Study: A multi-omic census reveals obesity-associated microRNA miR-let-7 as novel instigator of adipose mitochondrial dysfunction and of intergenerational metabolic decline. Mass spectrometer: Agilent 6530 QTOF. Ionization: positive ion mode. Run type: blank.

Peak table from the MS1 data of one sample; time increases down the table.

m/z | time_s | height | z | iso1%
417.294 | 465 | 1.7e3 | 1 | 28
104.106 | 465 | 1.2e3 | - | -
298.346 | 466 | 1.0e3 | - | -
131.162 | 466 | 8.8e2 | - | -
694.143 | 466 | 7.8e2 | - | -
273.169 | 466 | 1.1e3 | - | -
215.123 | 466 | 8.1e2 | - | -
399.219 | 466 | 1.1e3 | - | -
501.162 | 466 | 9.6e2 | - | -
725.541 | 466 | 7.5e2 | - | -
703.546 | 467 | 8.7e2 | - | -
498.899 | 467 | 8.1e2 | - | -
102.210 | 467 | 8.1e2 | - | -
458.275 | 467 | 1.6e3 | - | -
471.275 | 467 | 1.0e3 | - | -
294.183 | 468 | 1.4e3 | - | -
644.491 | 468 | 1.0e3 | - | -
294.939 | 468 | 9.6e2 | - | -
328.385 | 468 | 8.0e2 | - | -
279.155 | 468 | 7.9e2 | - | -
703.562 | 468 | 9.8e2 | - | -
239.149 | 468 | 8.2e2 | - | -
459.273 | 469 | 1.1e3 | - | -
173.081 | 469 | 7.9e2 | - | -
329.190 | 469 | 8.4e2 | - | -
342.372 | 469 | 2.3e3 | - | -
360.339 | 469 | 1.2e3 | - | -
331.208 | 469 | 1.0e3 | - | -
167.035 | 469 | 1.0e3 | - | -
681.496 | 469 | 8.6e2 | 1 | 48
159.027 | 470 | 1.3e3 | - | -
341.359 | 470 | 1.0e3 | - | -
393.294 | 470 | 7.5e2 | - | -
429.316 | 470 | 3.2e3 | - | -
556.441 | 470 | 1.8e3 | - | -
861.609 | 470 | 1.6e3 | - | -
149.121 | 470 | 7.8e2 | - | -
458.280 | 470 | 1.8e3 | - | -
131.163 | 470 | 7.5e2 | - | -
122.093 | 471 | 2.3e3 | - | -
136.053 | 471 | 1.4e3 | - | -
362.928 | 471 | 1.1e3 | - | -
107.967 | 471 | 1.0e3 | - | -
407.207 | 471 | 1.0e3 | - | -
716.118 | 471 | 9.4e2 | - | -
448.349 | 471 | 8.8e2 | - | -
263.080 | 471 | 1.8e3 | - | -
195.122 | 471 | 1.2e3 | - | -
513.414 | 471 | 9.9e2 | - | -
512.417 | 471 | 2.5e3 | - | -
425.359 | 471 | 1.5e3 | - | -
229.271 | 471 | 1.1e3 | - | -
732.543 | 472 | 1.5e3 | 1 | 44
385.292 | 472 | 3.6e3 | 1 | 26
147.077 | 472 | 9.3e2 | - | -
566.881 | 472 | 8.0e2 | - | -
473.342 | 472 | 1.7e3 | - | -
436.194 | 472 | 1.3e3 | - | -
517.369 | 472 | 8.3e2 | - | -
688.516 | 473 | 1.7e3 | 1 | 51
421.217 | 473 | 1.5e3 | - | -
294.182 | 473 | 1.3e3 | - | -
383.202 | 473 | 1.1e3 | - | -
328.382 | 473 | 8.3e2 | - | -
381.338 | 473 | 1.3e3 | - | -
471.274 | 473 | 1.2e3 | - | -
271.153 | 473 | 1.1e3 | - | -
456.310 | 473 | 8.3e2 | - | -
688.523 | 473 | 2.0e3 | - | -
480.237 | 473 | 1.6e3 | 1 | 38
435.338 | 473 | 8.8e2 | - | -
485.191 | 474 | 1.5e3 | - | -
430.914 | 474 | 1.4e3 | - | -
104.108 | 474 | 1.1e3 | - | -
509.286 | 474 | 8.5e2 | - | -
102.210 | 474 | 8.3e2 | - | -
319.287 | 474 | 7.7e2 | - | -
644.493 | 474 | 2.7e3 | 1 | 37
135.001 | 474 | 1.0e3 | - | -
878.476 | 474 | 9.6e2 | - | -
332.330 | 474 | 9.5e2 | - | -
522.597 | 474 | 1.0e3 | - | -
471.279 | 474 | 9.3e2 | - | -
659.984 | 474 | 8.2e2 | - | -
273.224 | 475 | 2.8e3 | - | -
229.273 | 475 | 1.1e3 | - | -
274.268 | 475 | 9.4e2 | - | -
273.221 | 475 | 2.5e3 | - | -
600.467 | 475 | 3.4e3 | 1 | 41
605.424 | 475 | 9.7e2 | 1 | 49
242.925 | 475 | 8.9e2 | - | -
136.057 | 475 | 8.8e2 | - | -
64.103 | 475 | 8.5e2 | - | -
159.024 | 476 | 1.2e3 | - | -
360.345 | 476 | 8.8e2 | - | -
405.294 | 476 | 1.4e3 | - | -
834.452 | 476 | 1.2e3 | - | -
329.188 | 476 | 9.0e2 | - | -
880.480 | 476 | 8.2e2 | - | -
116.106 | 476 | 8.1e2 | - | -
